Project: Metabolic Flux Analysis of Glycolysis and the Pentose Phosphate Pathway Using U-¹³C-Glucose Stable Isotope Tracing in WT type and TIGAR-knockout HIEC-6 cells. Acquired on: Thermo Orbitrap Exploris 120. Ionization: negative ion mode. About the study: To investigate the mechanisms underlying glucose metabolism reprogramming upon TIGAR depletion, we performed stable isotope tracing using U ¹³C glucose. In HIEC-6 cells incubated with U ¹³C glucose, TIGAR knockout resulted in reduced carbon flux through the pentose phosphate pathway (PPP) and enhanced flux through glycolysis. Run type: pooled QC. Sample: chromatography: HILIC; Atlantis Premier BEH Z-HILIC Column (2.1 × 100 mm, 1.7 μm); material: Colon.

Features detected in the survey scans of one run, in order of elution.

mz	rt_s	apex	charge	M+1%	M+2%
171.8853	2	2.4e5	-	-	-
118.9269	2	2.3e5	-	-	-
134.8972	2	3.3e4	-	-	-
198.9543	2	2.8e4	-	-	-
210.8211	3	2.9e4	-	-	-
425.9670	4	3.1e4	-	-	-
163.8403	4	4.4e5	-	-	-
198.1580	4	3.6e4	-	-	-
191.8585	4	2.8e4	-	-	-
136.8930	5	3.7e4	-	-	-
190.8592	5	3.7e5	-	-	-
171.8853	5	2.5e5	-	-	-
135.8948	5	2.0e5	-	-	-
299.2592	5	3.0e4	-	-	-
159.9391	5	3.1e5	-	-	-
85.0043	5	2.5e5	-	-	-
164.8395	5	2.8e4	-	-	-
302.9846	5	2.8e4	-	-	-
112.9856	6	1.8e5	-	-	-
144.8664	6	4.4e5	-	-	-
118.9269	6	1.8e5	-	-	-
293.1798	6	4.2e4	-	-	-
134.8972	7	3.7e4	-	-	-
190.8592	7	3.4e5	-	-	-
141.9238	7	1.4e5	-	-	-
273.1344	7	3.0e4	-	-	-
142.9250	8	1.8e5	-	-	-
159.9392	8	3.1e5	-	-	-
171.8853	8	2.4e5	-	-	-
112.9856	8	2.1e5	-	-	-
118.9269	8	2.0e5	-	-	-
144.8664	9	4.2e5	-	-	-
144.8662	10	3.8e5	-	-	-
190.8593	10	3.9e5	-	-	-
118.9269	10	1.9e5	-	-	-
210.8226	10	3.4e4	-	-	-
293.1797	10	3.3e4	-	-	-
119.9470	11	2.5e5	-	-	-
134.8971	11	2.9e4	-	-	-
163.8403	12	4.4e5	-	-	-
190.8593	12	3.6e5	-	-	-
73.0295	12	3.6e5	-	-	-
145.0269	12	2.8e4	-	-	-
114.9344	13	3.2e5	-	-	-
337.2056	13	2.9e4	-	-	-
165.8373	14	4.2e5	-	-	-
134.8972	14	3.1e4	-	-	-
192.8563	14	2.5e5	-	-	-
76.9700	14	4.9e4	-	-	-
118.9269	14	2.1e5	-	-	-
112.0517	15	2.0e5	-	-	-
119.9470	15	2.3e5	-	-	-
190.8593	15	3.5e5	-	-	-
192.8563	15	2.4e5	-	-	-
280.2363	15	3.0e4	-	-	-
299.0063	15	3.0e4	-	-	-
73.0295	16	3.3e5	-	-	-
388.8789	16	3.3e4	-	-	-
134.8973	16	2.8e4	-	-	-
119.9470	16	2.7e5	-	-	-
192.8563	16	2.5e5	-	-	-
118.9269	16	1.9e5	-	-	-
465.8587	17	3.0e4	-	-	-
210.8221	17	2.8e4	-	-	-
164.8394	17	3.0e4	-	-	-
144.8664	17	4.1e5	-	-	-
165.8373	17	4.1e5	-	-	-
190.8592	17	3.4e5	-	-	-
136.8919	18	3.9e5	-	-	-
73.0295	18	3.5e5	1	5	-
112.9856	18	2.2e5	-	-	-
386.1639	18	2.7e4	-	-	-
85.0043	18	2.4e5	-	-	-
146.0248	19	2.9e4	-	-	-
159.9392	20	3.3e5	-	-	-
171.8853	20	2.8e5	-	-	-
915.5992	20	2.1e5	1	67	20
165.0407	20	1.3e5	-	-	-
969.6093	20	3.9e4	-	-	-
127.8895	20	3.1e4	-	-	-
655.4217	20	3.8e5	1	46	12
773.5878	20	2.2e5	1	75	26
112.9856	20	2.0e5	-	-	-
395.2439	20	6.4e4	-	-	-
409.3112	20	5.4e4	-	-	-
167.0714	20	4.0e4	-	-	-
283.1105	20	3.8e4	-	-	-
443.2475	20	3.2e5	1	17	-
112.0516	20	2.0e5	-	-	-
407.2955	20	1.7e5	1	39	-
585.3289	20	1.3e5	1	42	-
143.9251	20	3.8e4	-	-	-
718.4168	20	2.9e4	-	-	-
165.0409	20	4.1e5	-	-	-
627.5205	20	2.6e5	1	44	-
225.0076	20	7.7e4	-	-	-
219.1754	20	6.7e4	-	-	-
555.2858	20	6.5e4	-	-	-
661.4394	20	6.4e4	1	43	-
166.0405	20	4.5e4	-	-	-
237.9779	20	3.7e4	-	-	-
176.9603	20	3.0e4	-	-	-
73.0295	21	4.2e5	-	-	-
149.0096	21	2.6e5	-	-	-
118.9269	21	2.5e5	-	-	-
313.0785	21	1.9e5	-	-	-
860.5349	21	1.9e5	1	43	-
683.5832	21	1.9e5	1	43	-
483.2226	21	1.5e5	-	-	-
543.2965	21	1.3e5	1	28	-
848.5345	21	1.2e5	1	69	-
420.2504	21	1.1e5	-	-	-
573.2079	21	1.1e5	1	32	-
76.9700	21	7.2e4	-	-	-
492.1808	21	6.2e4	-	-	-
371.0660	21	5.9e4	-	-	-
585.2080	21	5.7e4	-	-	-
315.0579	21	4.6e4	-	-	-
93.0013	21	3.9e4	-	-	-
454.1952	21	3.5e4	-	-	-
93.5618	21	3.4e4	-	-	-
205.1598	21	4.3e5	1	14	-
457.2264	21	3.8e5	1	29	-
297.0472	21	3.6e5	-	-	-
192.8563	21	3.2e5	-	-	-
389.2909	21	2.8e5	1	27	-
437.2406	21	2.6e5	1	25	-
112.9856	21	2.5e5	-	-	-
142.9250	21	2.3e5	-	-	-
135.8948	21	2.3e5	-	-	-
233.1547	21	2.1e5	1	15	-
390.2398	21	1.6e5	1	30	-
455.1913	21	1.3e5	-	-	-
74.9907	21	8.2e4	-	-	-
447.0640	21	7.9e4	-	-	-
298.0466	21	7.7e4	-	-	-
567.2855	21	4.5e4	-	-	-
92.0217	21	3.1e4	-	-	-
358.2134	21	3.1e4	-	-	-
172.9579	21	3.7e5	-	-	-
250.1449	21	2.7e5	1	19	-
221.1547	21	1.6e5	1	18	-
293.1798	21	6.4e4	-	-	-
749.4970	21	5.2e4	-	-	-
339.3269	21	4.7e4	-	-	-
602.0888	21	3.6e4	-	-	-
125.9001	21	3.2e4	-	-	-
384.9634	21	3.1e4	-	-	-
233.9243	21	2.9e4	-	-	-
234.9719	21	2.9e4	-	-	-
203.0866	21	2.1e5	-	-	-
301.1661	21	1.7e5	-	-	-
311.2956	21	1.4e5	-	-	-
309.1745	21	7.9e4	-	-	-
297.2799	21	7.4e4	-	-	-
92.0254	21	4.3e4	-	-	-
501.1343	21	4.3e4	-	-	-
314.0779	21	4.0e4	-	-	-
307.0777	21	3.6e4	-	-	-
606.9235	21	3.4e4	-	-	-
357.9691	21	3.3e4	-	-	-
234.9812	21	3.2e4	-	-	-
272.9398	21	3.0e4	-	-	-
643.0881	21	3.0e4	-	-	-
373.0452	22	1.8e5	1	23	18
289.0870	22	1.3e5	-	-	-
430.1976	22	9.8e4	-	-	-
339.2000	22	7.3e4	-	-	-
539.1186	22	6.3e4	-	-	-
241.0390	22	6.0e4	-	-	-
299.0440	22	5.6e4	-	-	-
513.1221	22	4.9e4	-	-	-
154.0636	22	4.8e4	-	-	-
210.8220	22	4.5e4	-	-	-
162.9824	22	4.1e4	-	-	-
309.2801	22	3.6e4	-	-	-
374.9275	22	3.0e4	-	-	-
197.9939	22	2.9e4	-	-	-
190.8593	22	4.3e5	-	-	-
202.0788	22	4.1e5	1	16	-
240.0592	22	2.8e5	-	-	-
191.9838	22	2.1e5	-	-	-
99.9257	22	1.9e5	-	-	-
658.5167	22	9.3e4	-	-	-
630.4852	22	8.5e4	1	62	-
381.2411	22	6.5e4	-	-	-
169.9087	22	5.3e4	-	-	-
325.2749	22	4.6e4	-	-	-
179.1077	22	4.3e4	-	-	-
449.1737	22	3.8e4	-	-	-
164.8395	22	3.8e4	-	-	-
353.3061	22	3.7e4	-	-	-
399.2177	22	3.5e4	-	-	-
413.1971	22	3.4e4	-	-	-
96.0203	22	3.3e4	-	-	-
496.1909	22	3.1e4	-	-	-
198.9543	22	2.7e4	-	-	-
101.0608	22	2.7e5	-	-	-
119.9470	22	1.8e5	-	-	-
339.2904	22	7.9e4	-	-	-
460.2241	22	4.5e4	-	-	-
295.2643	22	4.1e4	-	-	-
118.9269	23	2.6e5	-	-	-
155.0269	23	2.5e5	-	-	-
119.0170	23	1.3e5	-	-	-
325.1843	23	9.6e4	-	-	-
383.1895	23	9.2e4	-	-	-
157.0240	23	8.9e4	-	-	-
201.0710	23	6.8e4	-	-	-
538.4114	23	6.5e4	-	-	-
566.4427	23	4.6e4	-	-	-
270.2520	23	4.6e4	-	-	-
305.0820	23	2.2e5	1	20	-
365.2672	23	1.9e5	1	26	-
432.1926	23	6.2e4	-	-	-
431.1947	23	6.1e4	-	-	-
215.0514	23	4.6e4	-	-	-
489.2130	23	4.5e4	-	-	-
341.2698	23	4.0e4	-	-	-
313.1917	23	3.0e4	-	-	-
348.8654	23	3.0e4	-	-	-
211.7847	23	2.8e4	-	-	-
337.2361	23	3.2e5	1	21	-
197.0608	23	1.6e5	-	-	-
355.1582	23	1.1e5	-	-	-
311.1687	23	7.2e4	-	-	-
225.1496	23	4.8e4	-	-	-
468.1593	23	3.7e4	-	-	-
166.0509	23	3.4e4	-	-	-
236.8875	23	3.1e4	-	-	-
194.9399	23	3.1e4	-	-	-
311.2593	23	5.5e4	-	-	-
697.3916	23	4.8e4	-	-	-
419.2391	23	4.2e4	-	-	-
297.1530	23	3.4e4	-	-	-
249.8929	23	3.4e4	-	-	-
196.9045	23	3.3e4	-	-	-
218.8521	23	3.2e4	-	-	-
280.2363	23	2.9e4	-	-	-
191.8576	23	2.8e4	-	-	-
146.0248	23	2.8e4	-	-	-
297.2435	24	1.6e5	1	17	-
166.0404	24	1.1e5	-	-	-
353.2099	24	7.0e4	-	-	-
150.0091	24	5.7e4	-	-	-
301.0233	24	4.3e4	-	-	-
136.8917	24	4.2e5	-	-	-
190.8593	24	4.0e5	-	-	-
299.0265	24	3.4e5	-	-	-
300.0257	24	6.9e4	-	-	-
309.2049	24	4.0e4	-	-	-
242.2207	24	3.8e4	-	-	-
151.0065	24	3.7e4	-	-	-
158.9117	24	2.9e4	-	-	-
464.0167	24	2.8e4	-	-	-
101.0608	24	2.5e5	-	-	-
161.9136	25	2.5e5	-	-	-
213.1860	25	7.0e4	-	-	-
158.9408	25	4.9e4	-	-	-
313.2749	25	3.6e4	-	-	-
73.0295	25	3.4e5	-	-	-
135.0452	25	6.5e4	-	-	-
235.9793	25	5.7e4	-	-	-
196.9101	25	4.8e4	-	-	-
428.9777	25	3.1e4	-	-	-
299.2592	25	7.8e4	-	-	-
151.0401	25	5.1e4	-	-	-
239.2017	25	2.9e4	-	-	-
118.9269	26	1.7e5	-	-	-
251.1482	26	3.0e4	-	-	-
200.1737	26	2.9e4	-	-	-
138.0197	26	1.3e5	-	-	-
213.0558	26	7.4e4	-	-	-
159.9424	26	4.3e4	-	-	-
269.2122	26	2.0e5	-	-	-
121.0295	26	1.9e5	-	-	-
237.9501	26	3.2e4	-	-	-
285.2436	26	5.5e4	-	-	-
185.1547	27	5.7e4	-	-	-
210.8224	27	3.1e4	-	-	-
165.8373	27	4.4e5	-	-	-
190.8593	27	3.5e5	-	-	-
114.9341	27	3.2e5	-	-	-
118.9269	27	2.0e5	-	-	-
269.1313	27	8.3e4	-	-	-
309.7481	27	2.9e4	-	-	-
164.8395	27	2.9e4	-	-	-
271.2279	27	1.1e5	-	-	-
99.0064	27	3.4e4	-	-	-
171.8853	27	2.3e5	-	-	-
295.8312	27	2.9e4	-	-	-
135.8948	28	1.4e5	-	-	-
183.1391	28	5.0e4	-	-	-
73.0295	28	3.3e5	-	-	-
101.0608	28	2.3e5	-	-	-
302.9847	28	4.8e4	-	-	-
373.8994	28	2.8e4	-	-	-
183.0047	28	6.6e4	-	-	-
441.3011	28	3.3e4	-	-	-
162.9824	28	2.8e4	-	-	-
171.1390	28	1.1e5	-	-	-
198.1581	28	3.3e4	-	-	-
470.8824	29	2.7e4	-	-	-
114.9341	29	2.9e5	-	-	-
226.0072	29	8.3e4	-	-	-
243.0182	29	3.8e4	-	-	-
301.0058	29	2.7e4	-	-	-
73.0295	30	3.4e5	-	-	-
342.9435	30	3.6e4	-	-	-
157.1234	30	2.3e5	1	11	-
165.8373	30	4.2e5	-	-	-
186.8770	30	3.4e4	-	-	-
114.9341	31	3.0e5	-	-	-
167.0201	31	1.8e5	-	-	-
149.0095	31	1.5e5	-	-	-
414.2134	31	7.6e4	1	21	-
150.9888	31	3.8e4	-	-	-
163.8403	31	4.0e5	-	-	-
643.0881	31	2.9e4	-	-	-
118.9269	31	1.9e5	-	-	-
426.9632	31	9.2e4	1	23	-
199.1340	31	3.1e4	-	-	-
170.9854	32	6.7e4	-	-	-
136.8917	32	3.7e5	-	-	-
190.8593	32	3.6e5	-	-	-
273.1344	32	3.4e4	-	-	-
144.8664	33	3.8e5	-	-	-
163.8403	33	3.7e5	-	-	-
297.1344	33	4.1e4	-	-	-
191.8580	33	2.8e4	-	-	-
160.9115	33	2.7e4	-	-	-
353.0698	33	1.2e5	-	-	-
85.0295	33	1.2e5	-	-	-
335.1477	33	6.8e4	-	-	-
338.1223	33	4.6e4	-	-	-
409.1099	33	3.2e4	-	-	-
464.0168	33	2.9e4	-	-	-
158.9118	33	3.3e4	-	-	-
103.9567	33	3.1e4	-	-	-
123.9021	34	9.4e4	-	-	-
221.0819	34	4.4e4	-	-	-
125.9003	34	4.0e4	-	-	-
185.1183	34	3.4e4	-	-	-
134.8649	34	3.3e4	-	-	-
231.9267	34	2.8e4	-	-	-
112.9856	34	3.0e5	-	-	-
201.0255	34	2.8e5	-	-	-
242.1762	34	9.1e4	-	-	-
467.1742	34	3.0e4	-	-	-
374.9275	34	2.8e4	-	-	-
160.9358	34	4.3e5	-	-	-
399.9798	35	3.7e4	-	-	-
393.9628	35	4.0e4	-	-	-
119.9470	35	2.8e5	-	-	-
118.9269	35	1.5e5	-	-	-
171.1027	36	5.7e4	-	-	-
196.9047	36	4.6e4	-	-	-
369.9250	36	3.2e4	-	-	-
174.8290	36	3.0e4	-	-	-
314.9319	36	2.8e4	-	-	-
293.1798	37	3.2e4	-	-	-
118.9269	38	1.7e5	-	-	-
114.9341	38	2.8e5	-	-	-
112.9856	39	1.4e5	-	-	-
136.8930	39	2.8e4	-	-	-
161.9136	39	2.3e5	-	-	-
101.0608	39	2.3e5	-	-	-
163.8403	39	3.6e5	-	-	-
73.0295	39	3.6e5	-	-	-
191.9838	40	1.9e5	1	8	-
188.8796	40	2.8e4	-	-	-
165.8373	40	3.6e5	-	-	-
235.1214	40	3.7e4	-	-	-
136.8917	41	3.9e5	-	-	-
73.0295	41	3.1e5	1	6	-
112.9856	41	1.7e5	-	-	-
218.8761	41	3.0e4	-	-	-
235.9794	41	5.2e4	-	-	-
146.8634	41	2.6e5	-	-	-
114.0561	41	3.1e4	-	-	-
114.9341	42	2.9e5	-	-	-
161.9136	42	2.4e5	-	-	-
163.8403	42	3.8e5	-	-	-
457.2263	42	4.0e4	-	-	-
112.9856	43	1.8e5	-	-	-
189.8719	43	3.0e4	-	-	-
298.8795	43	2.8e4	-	-	-
134.8972	43	3.2e4	-	-	-
293.1798	43	3.6e4	-	-	-
192.8563	43	2.3e5	-	-	-
144.8664	44	3.9e5	-	-	-
165.8373	44	3.7e5	-	-	-
136.8917	44	3.6e5	-	-	-
411.9021	44	2.8e4	-	-	-
73.0295	44	3.3e5	-	-	-
101.0608	44	2.5e5	-	-	-
118.9269	44	1.5e5	-	-	-
348.9858	44	3.5e4	-	-	-
174.8871	44	3.0e4	-	-	-
114.9341	45	2.9e5	-	-	-
